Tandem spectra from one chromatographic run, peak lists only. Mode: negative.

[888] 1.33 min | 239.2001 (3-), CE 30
#Ion m/z,intensity
72.759,1
86.255,1
147.517,1
165.593,1
200.593,1
200.613,3
218.904,2
223.027,2
239.200,100
256.923,1

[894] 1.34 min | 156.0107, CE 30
#Ion m/z,intensity
92.049,48
156.011,100

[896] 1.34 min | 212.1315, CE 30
#Ion m/z,intensity
92.049,33
134.027,6
136.042,28
141.000,36
146.096,50
148.111,100
156.011,21

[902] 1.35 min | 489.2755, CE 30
#Ion m/z,intensity
283.109,100

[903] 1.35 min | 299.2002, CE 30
#Ion m/z,intensity
217.001,1
299.200,100

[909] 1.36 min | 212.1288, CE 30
#Ion m/z,intensity
92.049,31
134.026,5
136.042,23
141.000,33
146.096,49
148.111,100
156.011,23

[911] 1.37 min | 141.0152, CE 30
#Ion m/z,intensity
73.852,62
91.257,64
141.019,100

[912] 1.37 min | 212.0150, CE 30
#Ion m/z,intensity
92.049,35
93.033,5
134.026,6
136.042,27
141.000,36
146.096,58
148.111,100
156.011,23
212.014,7

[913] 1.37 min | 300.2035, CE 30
#Ion m/z,intensity
75.049,1
75.054,1
300.203,100

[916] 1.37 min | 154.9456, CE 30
#Ion m/z,intensity
154.946,100

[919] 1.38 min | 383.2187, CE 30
#Ion m/z,intensity
203.108,4
257.227,24
299.200,4
301.215,100
383.219,24

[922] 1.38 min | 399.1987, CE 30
#Ion m/z,intensity
127.137,5
137.931,5
155.132,5
196.807,34
257.228,24
299.200,22
301.216,100
304.219,9

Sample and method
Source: Homo sapiens
Acquired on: Thermo Q Exactive Plus Orbitrap
Study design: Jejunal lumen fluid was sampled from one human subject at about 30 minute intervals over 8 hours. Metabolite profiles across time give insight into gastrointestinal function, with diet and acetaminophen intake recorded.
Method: CSH, negative mode
Time: time point 10
Material: jejunum lumen supernatant
Sample: factor: Time point 10
Data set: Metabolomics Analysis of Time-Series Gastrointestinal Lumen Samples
